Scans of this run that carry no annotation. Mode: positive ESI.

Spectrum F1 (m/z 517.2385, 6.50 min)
```text
107.962/0.935
133.087/0.548
133.981/0.468
175.977/0.790
197.064/0.419
223.906/0.661
247.894/0.661
264.003/0.548
266.015/0.242
268.941/0.403
294.168/0.629
322.053/0.645
349.271/0.564
370.912/0.726
371.165/0.323
373.158/0.806
389.252/0.516
392.912/0.435
410.240/0.726
423.151/0.564
425.513/0.548
487.281/0.710
490.846/1.000
514.869/0.677
515.253/0.516
```

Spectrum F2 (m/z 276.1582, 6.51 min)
```text
130.890/0.338
141.874/0.650
149.024/0.500
149.041/0.325
152.086/0.763
169.978/0.500
170.976/0.650
177.050/0.513
179.965/0.475
205.050/0.976
207.067/0.563
212.019/0.388
217.048/1.000
217.088/0.375
218.055/0.525
219.057/0.537
229.076/0.250
230.062/0.425
234.112/0.338
234.951/0.450
243.055/0.450
243.098/0.625
244.164/0.325
245.079/0.300
254.064/0.450
259.085/0.338
260.115/0.450
```

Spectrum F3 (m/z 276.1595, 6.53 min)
```text
95.066/0.500
123.097/0.394
167.924/0.330
181.048/0.330
190.056/0.372
196.006/0.575
197.106/0.372
201.040/0.255
204.045/0.479
204.867/0.394
205.041/0.351
205.960/0.149
217.054/1.000
218.047/0.468
243.108/0.415
246.114/0.309
247.105/0.298
259.101/0.319
```

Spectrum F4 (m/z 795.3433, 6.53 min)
```text
120.988/0.758
182.137/0.742
226.951/0.790
232.007/0.306
234.945/0.468
270.985/0.726
325.915/0.613
371.174/0.871
372.167/1.000
376.843/0.500
381.862/0.403
395.085/0.387
402.438/0.452
421.233/0.500
427.811/0.532
447.289/0.484
464.708/0.548
481.072/0.500
493.876/0.613
507.131/0.355
548.764/0.323
563.822/0.403
579.118/0.403
584.273/0.452
666.192/0.597
714.689/0.790
759.466/0.516
778.995/0.452
```

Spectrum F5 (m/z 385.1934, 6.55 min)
```text
163.113/1.000
167.043/0.765
225.051/0.723
244.929/1.000
278.992/0.808
281.975/0.893
319.939/0.957
324.332/0.787
330.295/0.936
335.929/0.957
349.758/0.808
383.459/0.255
```

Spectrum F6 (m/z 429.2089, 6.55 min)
```text
114.898/1.000
122.101/0.787
139.046/0.295
158.953/0.721
197.774/0.770
225.888/0.705
228.871/0.574
246.736/0.328
268.155/0.377
279.198/0.705
299.194/0.525
311.290/0.656
312.303/0.443
324.132/0.082
334.293/0.754
341.905/0.672
371.162/0.754
424.996/0.393
425.936/0.262
426.684/0.377
427.235/0.557
```

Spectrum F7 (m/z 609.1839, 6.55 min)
```text
135.004/0.759
136.960/0.852
169.099/0.648
216.095/0.888
265.950/0.592
281.073/0.703
303.828/0.777
304.679/0.926
329.294/0.574
373.204/0.629
384.914/0.666
405.397/0.740
435.714/1.000
437.210/0.907
454.380/0.592
455.046/0.611
462.848/0.648
492.577/0.592
528.314/0.611
544.771/0.592
547.315/0.777
582.322/0.703
602.780/0.777
605.598/0.796
606.343/0.629
606.514/0.759
607.294/0.962
607.429/0.611
```

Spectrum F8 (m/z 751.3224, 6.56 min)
```text
210.087/0.735
226.948/1.000
228.251/0.328
242.921/0.594
281.955/0.594
336.903/0.797
337.108/0.484
359.197/0.344
363.301/0.609
369.190/0.594
374.170/0.281
406.890/0.922
457.133/0.531
499.785/0.297
549.688/0.516
564.763/0.500
565.113/0.344
580.877/0.438
581.923/0.391
585.125/0.641
591.768/0.688
679.459/0.625
709.442/0.469
710.359/0.406
721.264/0.422
721.804/0.188
734.473/0.406
745.262/0.375
```

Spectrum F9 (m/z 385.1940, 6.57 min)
```text
100.963/0.241
105.910/0.233
129.104/0.346
184.881/0.256
194.146/0.120
213.124/0.316
222.969/0.286
259.842/0.278
260.068/1.000
261.074/0.226
261.086/0.301
262.134/0.218
279.181/0.241
281.884/0.338
297.269/0.158
316.127/0.233
324.325/0.308
328.658/0.165
337.192/0.256
369.446/0.233
378.699/0.301
383.244/0.150
```

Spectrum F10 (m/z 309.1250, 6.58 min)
```text
112.046/0.142
118.967/0.241
123.011/0.270
123.125/0.326
125.025/0.397
129.070/0.291
156.038/0.347
167.034/1.000
201.862/0.128
202.875/0.319
223.778/0.092
295.706/0.121
```

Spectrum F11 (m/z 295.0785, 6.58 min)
```text
105.033/0.102
119.082/0.164
121.063/0.139
125.061/0.127
139.032/0.102
144.862/0.105
151.041/0.133
153.050/0.077
160.046/0.146
161.022/0.077
161.059/0.146
169.045/0.096
179.036/0.223
179.068/0.111
180.029/0.108
183.029/0.344
193.047/0.167
194.072/0.062
195.052/0.124
203.068/0.440
206.052/0.118
221.080/1.000
222.087/0.164
223.119/0.136
224.085/0.146
239.091/0.111
240.104/0.068
266.174/0.099
```

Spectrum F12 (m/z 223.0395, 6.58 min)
```text
111.045/0.213
111.111/0.047
121.034/0.240
127.034/0.154
135.039/0.130
137.961/0.201
139.036/0.157
139.041/0.350
140.052/0.157
146.819/0.169
155.837/0.055
163.024/0.138
167.035/1.000
168.038/0.154
182.067/0.106
193.047/0.173
209.119/0.169
215.052/0.205
```

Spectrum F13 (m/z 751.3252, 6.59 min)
```text
169.840/0.233
184.889/0.308
193.811/0.205
206.986/0.233
227.199/0.219
260.067/0.233
261.072/0.253
262.073/0.233
308.781/0.527
316.139/0.486
317.133/1.000
318.122/0.212
330.137/0.390
331.149/0.329
360.084/0.260
362.092/0.212
367.184/0.233
371.144/0.370
373.066/0.219
385.185/0.205
386.206/0.733
407.186/0.322
476.030/0.240
541.997/0.205
559.266/0.226
621.456/0.233
631.329/0.226
663.472/0.205
```

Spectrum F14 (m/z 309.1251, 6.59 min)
```text
112.899/0.328
118.085/0.086
123.953/0.422
137.011/0.638
138.980/0.371
139.036/0.561
139.939/0.181
141.123/0.336
148.858/0.552
167.035/1.000
167.166/0.112
168.040/0.457
169.033/0.259
196.968/0.138
203.079/0.276
223.099/0.328
307.230/0.474
```

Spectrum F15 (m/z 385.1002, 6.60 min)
```text
97.021/0.026
107.868/0.040
116.078/0.112
140.101/0.088
177.912/0.086
183.110/0.074
220.033/0.088
260.062/1.000
261.063/0.226
262.073/0.088
263.244/0.031
266.031/0.093
271.195/0.055
278.078/0.097
301.052/0.088
309.206/0.097
310.188/0.071
310.213/0.069
310.914/0.064
311.132/0.064
316.120/0.190
324.314/0.076
368.425/0.012
```

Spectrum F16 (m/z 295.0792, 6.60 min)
```text
95.051/0.210
105.067/0.210
108.065/0.206
116.922/0.248
117.069/0.215
121.063/0.276
135.041/0.224
137.094/0.276
141.013/0.355
143.009/0.234
149.026/0.201
151.036/0.201
153.017/0.238
157.064/0.294
161.060/0.252
167.038/0.243
175.077/0.388
176.074/0.206
179.029/1.000
179.072/0.444
188.039/0.224
193.087/0.280
203.070/0.752
204.070/0.257
221.084/0.593
222.083/0.234
239.090/0.738
267.175/0.206
```

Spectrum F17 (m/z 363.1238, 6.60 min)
```text
103.055/0.066
121.030/0.044
133.027/0.045
139.041/0.090
140.044/0.038
141.019/0.049
147.080/0.103
157.062/0.043
161.021/0.050
161.060/0.050
165.087/0.068
167.034/0.967
168.037/0.100
169.049/0.082
175.076/0.098
179.033/0.319
179.069/0.119
180.042/0.040
183.028/0.141
185.059/0.080
193.085/0.044
203.069/0.192
206.058/0.097
221.080/0.727
222.082/0.141
223.094/0.155
224.097/0.110
239.091/1.000
```

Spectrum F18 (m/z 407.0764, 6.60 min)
```text
128.957/0.340
151.074/0.354
184.775/0.270
203.065/0.255
212.013/0.270
225.980/0.305
227.023/0.277
254.056/0.241
255.058/0.206
265.142/0.326
268.057/0.255
282.046/0.979
283.056/0.461
290.056/0.213
295.049/0.518
296.062/0.192
309.204/0.248
310.216/0.340
313.066/0.255
337.941/0.241
338.111/1.000
339.120/0.312
347.153/0.362
349.058/0.227
363.217/0.255
378.060/0.234
405.185/0.206
405.253/0.213
```

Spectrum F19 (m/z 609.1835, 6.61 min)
```text
135.981/0.683
175.112/0.952
184.886/0.476
260.069/0.651
278.898/0.444
286.966/0.619
302.882/0.444
309.211/1.000
325.272/0.428
327.670/0.635
333.162/0.761
338.106/0.667
339.109/0.428
358.058/0.428
360.095/0.587
385.179/0.476
388.173/0.571
389.177/0.698
392.091/0.746
393.066/0.524
402.896/0.730
461.145/0.667
463.250/0.397
474.324/0.603
606.409/0.539
607.038/0.508
607.322/0.428
607.376/0.476
```

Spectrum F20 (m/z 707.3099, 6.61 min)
```text
107.972/0.550
156.944/0.734
222.951/0.467
256.086/0.667
267.058/0.617
274.024/0.633
282.048/0.800
297.248/0.684
305.092/0.734
348.152/0.834
351.935/0.433
357.147/1.000
360.892/0.567
365.702/0.500
372.193/0.483
389.248/0.500
392.068/0.500
398.029/0.483
417.126/0.734
453.666/0.684
479.213/0.684
530.044/0.517
614.164/0.584
634.407/0.417
660.573/0.567
704.287/0.383
705.444/0.417
705.481/0.600
```

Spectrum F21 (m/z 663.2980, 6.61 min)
```text
137.007/0.750
182.951/0.709
243.946/0.604
302.137/0.479
304.029/1.000
309.148/0.709
309.192/0.896
311.290/0.667
325.139/0.771
329.889/0.625
339.098/0.730
377.198/0.646
379.168/0.834
392.021/0.563
392.080/0.730
413.086/0.521
463.087/0.667
481.281/0.458
486.346/0.479
496.116/0.854
499.006/0.542
512.928/0.750
547.673/0.709
633.320/0.709
634.708/0.458
649.570/0.730
660.235/0.542
661.335/0.521
```

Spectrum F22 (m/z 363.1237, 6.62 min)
```text
114.908/0.079
133.027/0.118
139.036/0.241
141.015/0.086
145.092/0.087
147.083/0.079
149.092/0.083
155.032/0.080
157.064/0.113
160.056/0.077
165.060/0.086
167.033/1.000
168.037/0.132
169.048/0.096
175.073/0.176
179.031/0.455
179.071/0.184
183.026/0.221
203.068/0.239
205.078/0.101
206.051/0.127
215.747/0.107
221.080/0.685
222.084/0.097
223.093/0.237
239.090/0.937
240.093/0.217
315.288/0.080
```

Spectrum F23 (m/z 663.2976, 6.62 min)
```text
107.968/0.363
133.080/0.606
193.083/0.788
202.057/0.909
232.131/0.621
245.191/0.379
260.895/0.848
284.288/1.000
294.107/0.379
333.059/0.485
338.099/0.667
351.091/0.485
374.346/0.621
382.286/0.485
412.319/0.560
439.197/0.424
467.208/0.651
481.263/0.348
482.259/0.363
513.361/0.591
527.143/0.333
556.408/0.454
564.961/0.424
565.335/0.257
578.390/0.515
596.089/0.485
599.091/0.333
620.935/0.651
```

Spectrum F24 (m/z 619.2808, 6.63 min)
```text
123.939/0.673
128.950/0.750
132.986/0.808
155.033/0.654
158.971/0.712
222.915/0.596
233.044/0.865
238.085/0.750
252.868/0.846
298.340/0.596
317.895/0.673
329.225/0.692
329.254/0.846
340.944/0.769
362.107/0.865
363.047/0.731
371.242/0.654
392.068/0.692
439.239/0.635
445.287/0.615
498.259/0.673
536.529/0.788
541.195/0.827
563.392/0.788
574.777/1.000
611.464/0.673
617.033/0.615
617.740/0.692
```

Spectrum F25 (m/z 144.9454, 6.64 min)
```text
103.973/0.336
121.967/1.000
```

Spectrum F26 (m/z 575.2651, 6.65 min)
```text
131.090/0.518
134.992/0.729
171.134/0.459
173.074/0.435
226.945/0.424
258.243/0.530
267.787/0.424
298.224/0.518
314.783/0.365
344.862/0.388
348.783/0.400
349.270/0.424
355.333/0.318
357.144/0.412
358.835/0.412
371.173/0.576
376.831/0.365
388.149/0.600
393.206/1.000
399.198/0.400
401.005/0.400
403.792/0.435
471.572/0.306
474.858/0.447
516.324/0.318
522.688/0.659
546.882/0.659
549.365/0.576
```

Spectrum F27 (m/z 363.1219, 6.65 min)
```text
121.984/0.244
131.083/0.262
139.130/0.323
141.121/0.281
147.077/0.250
155.040/0.287
157.063/0.219
161.020/0.244
167.034/0.994
169.050/0.366
171.022/0.287
173.061/0.268
174.063/0.287
179.035/0.701
179.071/0.415
179.111/0.219
183.024/0.244
193.083/0.244
197.047/0.366
198.045/0.250
203.077/0.256
221.078/0.616
222.001/0.287
222.081/0.226
224.102/0.305
239.094/1.000
240.088/0.244
322.149/0.219
```

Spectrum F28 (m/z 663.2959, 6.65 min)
```text
121.100/0.679
135.004/0.887
137.012/0.792
169.024/0.660
184.059/0.226
234.135/0.094
270.304/0.094
282.045/0.585
289.094/0.679
332.868/0.698
350.827/0.453
357.140/0.415
365.151/0.849
383.131/0.925
385.265/0.868
402.234/0.509
416.240/0.585
439.193/0.528
496.861/0.585
545.370/0.623
587.023/1.000
653.915/0.264
661.435/0.509
661.505/0.453
```

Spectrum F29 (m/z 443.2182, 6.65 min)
```text
167.808/0.407
195.115/0.704
200.865/0.592
201.062/0.796
203.174/0.778
205.158/0.833
216.977/0.537
227.104/0.704
243.101/0.833
247.161/0.907
275.063/0.518
311.297/0.574
313.705/0.093
322.071/0.630
357.148/0.445
360.152/0.741
365.759/1.000
405.481/0.370
419.478/0.093
437.868/0.630
```

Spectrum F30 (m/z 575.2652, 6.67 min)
```text
149.033/0.403
161.159/0.235
162.945/0.277
169.185/0.319
192.942/0.252
273.955/0.219
295.173/0.252
330.816/0.286
335.382/0.345
339.938/0.235
343.005/0.445
345.235/0.412
361.032/0.303
393.078/0.235
393.214/1.000
406.123/0.345
408.955/0.185
412.711/0.202
431.817/0.252
445.157/0.227
463.803/0.227
485.188/0.294
487.145/0.252
517.088/0.345
540.024/0.303
558.273/0.261
560.608/0.328
568.581/0.235
```

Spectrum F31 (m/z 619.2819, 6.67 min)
```text
97.023/0.898
151.855/0.429
196.938/0.490
197.192/1.000
214.142/0.551
226.954/0.204
232.884/0.714
248.123/0.429
261.117/0.755
263.864/0.837
263.955/0.163
273.175/0.449
299.208/0.857
300.949/0.735
307.872/0.959
332.233/0.673
359.129/0.531
375.156/0.673
381.201/0.857
414.411/0.367
481.525/0.306
553.291/0.694
617.641/0.306
```

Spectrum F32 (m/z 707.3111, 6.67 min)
```text
98.128/0.623
106.953/0.887
207.064/0.717
243.297/0.528
261.065/0.661
298.867/0.868
348.308/0.642
350.279/0.623
365.109/0.434
371.152/0.755
372.877/0.510
380.374/0.472
385.175/0.604
412.032/0.736
425.229/0.510
429.248/0.585
452.218/0.642
492.757/0.510
505.111/0.642
507.781/1.000
529.220/0.472
530.773/0.453
563.505/0.661
572.780/0.831
678.748/0.528
703.549/0.642
704.424/0.887
705.481/0.642
```

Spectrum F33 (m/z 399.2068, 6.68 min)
```text
109.064/0.500
119.913/0.572
133.103/0.500
157.119/1.000
181.125/0.411
185.079/0.625
185.886/0.304
228.019/0.554
237.109/0.554
283.253/0.143
296.343/0.375
310.350/0.411
311.290/0.429
```

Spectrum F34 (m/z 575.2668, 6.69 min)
```text
135.108/0.591
196.051/0.727
225.117/1.000
230.923/0.682
262.859/0.614
282.048/0.727
295.118/0.705
297.121/0.682
297.235/0.841
330.812/0.614
334.369/0.250
336.366/0.318
346.168/0.636
362.838/0.500
396.839/0.250
407.857/0.727
457.873/0.909
497.247/0.932
515.352/0.500
516.328/0.250
534.327/0.614
537.257/0.341
541.514/0.636
541.843/0.432
543.689/0.682
561.122/0.773
573.346/0.500
573.718/0.682
```

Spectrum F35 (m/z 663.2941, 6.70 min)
```text
142.971/0.789
150.053/1.000
156.135/0.538
201.861/0.730
224.093/0.961
268.025/0.942
279.174/0.711
283.259/0.692
288.915/0.635
309.033/0.577
312.292/0.692
321.906/0.596
324.859/0.730
326.910/1.000
362.179/0.789
372.159/0.673
377.956/0.596
381.294/0.692
383.240/0.538
403.928/0.538
423.855/0.654
455.016/0.750
544.868/0.673
549.482/0.519
551.532/0.827
624.734/0.769
628.341/0.711
660.916/0.846
```

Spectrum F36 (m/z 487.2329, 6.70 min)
```text
121.049/0.762
151.111/0.476
161.181/0.119
173.126/0.119
184.881/0.643
261.113/0.953
264.948/0.714
277.037/0.690
303.131/0.976
306.157/0.643
309.082/1.000
329.196/0.857
330.750/0.929
335.061/0.666
340.764/0.476
374.381/0.310
387.926/0.643
394.341/0.976
419.185/0.690
472.251/0.881
484.245/0.786
485.354/0.786
```

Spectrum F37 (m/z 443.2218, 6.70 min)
```text
251.318/1.000
325.257/0.500
327.901/0.680
385.175/0.880
```

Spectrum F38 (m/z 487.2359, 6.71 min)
```text
97.097/1.000
107.968/0.729
119.929/0.583
128.952/0.792
146.920/0.770
154.902/0.666
199.128/0.833
244.832/0.938
248.951/0.917
250.999/0.833
256.000/0.708
305.001/0.792
305.154/0.812
311.293/0.666
334.198/0.750
336.852/0.812
338.651/0.604
346.179/0.750
366.772/0.750
369.350/0.792
383.146/0.979
400.284/0.792
427.255/0.896
467.505/0.729
477.320/0.792
480.194/0.645
484.171/0.729
485.345/0.625
```

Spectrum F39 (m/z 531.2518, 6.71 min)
```text
122.101/0.789
140.139/0.846
142.166/0.423
163.077/0.789
184.889/0.596
206.105/0.808
209.093/0.654
227.113/0.750
230.853/0.750
250.190/0.557
274.927/0.750
283.266/0.365
296.984/0.711
345.206/0.654
347.202/0.596
361.062/0.385
403.192/0.846
421.715/0.711
424.437/1.000
447.330/0.673
456.486/0.789
465.111/0.654
468.224/0.635
487.268/0.846
496.377/0.423
527.220/0.654
527.504/0.808
529.372/0.711
```

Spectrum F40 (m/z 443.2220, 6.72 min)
```text
117.050/0.635
161.101/1.000
175.948/0.301
182.153/0.428
200.862/0.159
247.884/0.524
274.835/0.683
338.113/0.381
370.226/0.079
385.124/0.460
425.245/0.841
435.439/0.730
440.111/0.286
```

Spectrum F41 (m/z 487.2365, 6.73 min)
```text
140.960/0.593
171.061/0.944
177.872/0.611
189.157/0.315
200.926/0.629
230.995/0.741
259.267/0.629
275.340/0.370
294.940/0.741
304.022/0.593
305.154/0.593
317.717/0.574
343.027/0.222
365.131/1.000
401.172/0.907
419.160/0.481
463.177/0.518
478.194/0.685
482.119/0.629
485.335/0.648
485.382/0.703
485.415/0.500
```

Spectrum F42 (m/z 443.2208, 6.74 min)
```text
115.039/0.815
153.086/0.667
184.232/0.759
220.932/0.833
229.938/0.685
244.163/0.093
252.806/0.167
261.126/0.518
262.131/0.833
266.034/0.241
297.152/0.574
301.149/1.000
303.783/0.204
317.997/0.889
324.138/1.000
353.145/0.741
376.923/0.259
402.301/0.870
424.404/0.574
437.897/0.167
440.148/0.870
440.349/0.370
```

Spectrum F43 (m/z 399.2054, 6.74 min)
```text
109.102/0.692
120.981/0.730
219.140/1.000
283.263/0.903
297.221/0.730
299.132/0.711
311.299/0.788
381.283/0.557
397.263/0.404
```

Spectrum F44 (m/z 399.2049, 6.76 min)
```text
147.995/0.600
158.971/0.175
162.100/0.438
178.167/0.425
179.063/0.738
227.137/0.450
234.853/0.062
283.268/1.000
311.287/0.338
312.289/0.563
366.159/0.438
374.890/0.613
384.437/0.475
385.355/0.625
```

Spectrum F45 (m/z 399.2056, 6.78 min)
```text
175.015/0.766
184.889/0.702
214.230/1.000
217.056/0.915
217.103/0.851
230.941/0.511
231.232/0.660
233.124/0.830
261.986/0.638
269.951/0.511
283.264/0.702
305.228/0.383
314.208/0.595
339.084/0.936
341.824/0.532
349.104/0.809
358.161/0.468
```

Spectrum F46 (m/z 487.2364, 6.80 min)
```text
142.066/0.616
158.961/0.692
184.887/0.885
199.196/0.769
203.060/0.961
227.743/0.384
231.077/0.577
254.029/0.538
282.888/0.481
305.830/0.808
329.897/0.558
331.877/0.981
331.968/0.288
350.667/0.365
365.147/0.596
387.722/0.423
401.125/0.788
425.254/0.481
434.999/0.885
450.498/0.634
464.786/0.769
469.729/0.500
483.104/0.384
485.120/1.000
485.578/0.365
```

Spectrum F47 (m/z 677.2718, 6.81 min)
```text
184.893/0.482
185.887/0.420
187.941/0.457
226.954/0.605
246.155/0.655
268.857/0.630
286.144/0.370
290.185/0.716
311.266/1.000
315.823/0.346
320.851/0.408
347.874/0.432
351.185/0.519
371.154/0.358
379.250/0.482
386.829/0.457
406.966/0.383
426.844/0.420
433.316/0.420
436.973/0.333
465.563/0.445
478.757/0.333
544.363/0.346
545.370/0.370
619.216/0.383
642.727/0.642
675.383/0.729
675.457/0.370
```

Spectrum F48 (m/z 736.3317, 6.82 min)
```text
117.088/0.619
135.004/0.500
189.916/0.474
226.953/1.000
240.919/0.513
260.860/0.421
262.931/0.276
264.123/0.066
273.096/0.474
280.903/0.145
291.883/0.316
311.125/0.434
354.835/0.118
393.840/0.066
413.031/0.619
457.209/0.526
458.849/0.369
570.838/0.224
579.157/0.487
595.881/0.711
721.440/0.316
726.024/0.250
733.529/0.303
733.588/0.447
734.149/0.263
734.489/0.408
```

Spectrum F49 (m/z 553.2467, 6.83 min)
```text
108.079/0.516
117.962/0.376
128.954/0.323
153.099/0.398
184.884/0.409
226.951/0.333
227.197/0.602
236.996/0.419
238.198/0.344
263.880/0.280
281.190/0.462
295.036/0.301
313.182/1.000
314.187/0.559
315.186/0.462
347.254/0.387
371.169/0.194
371.250/0.355
372.835/0.398
384.867/0.258
386.230/0.215
413.213/0.344
451.947/0.516
452.472/0.505
471.356/0.290
550.607/0.365
551.317/0.301
551.622/0.548
```

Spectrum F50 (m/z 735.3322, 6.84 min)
```text
134.999/0.768
211.967/0.554
256.067/0.822
316.134/0.554
324.325/0.500
329.254/1.000
336.166/0.661
347.781/0.500
366.704/0.500
372.243/0.732
385.173/0.589
399.174/0.858
413.115/0.536
417.260/0.714
453.239/0.572
470.341/0.625
474.919/0.572
480.679/0.554
496.835/0.750
497.394/0.518
615.813/0.572
652.216/0.572
670.359/0.536
673.263/0.607
697.995/0.786
731.476/0.732
733.502/0.679
733.642/0.572
```

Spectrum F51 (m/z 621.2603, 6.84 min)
```text
139.072/0.293
182.029/0.640
185.068/0.680
226.963/0.574
268.958/0.373
301.128/0.520
306.885/0.334
320.861/0.547
331.866/0.347
353.165/0.467
447.225/0.414
448.995/0.307
480.827/0.213
484.360/0.307
528.579/0.493
565.127/0.480
573.023/0.534
573.123/0.360
579.305/0.493
616.905/0.334
619.320/0.200
619.431/1.000
619.493/0.534
```

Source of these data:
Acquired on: maXis
Preparation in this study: Compounds diluted from 10 mM DMSO stock into methanol to 10 µM; Kinetex C18 column, 7 min water-acetonitrile gradient with 0.1% formic acid, Bruker maXis qTOF, positive ESI, data-dependent MS/MS.
Run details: method: Bruker maXis qTOF, C18, positive ESI, data-dependent MS/MS; run type: standard; extract: methanol; material: Cyclo(tryptophyltryptophyl)
Title: Pretwick Phytochemical Library (NIH)
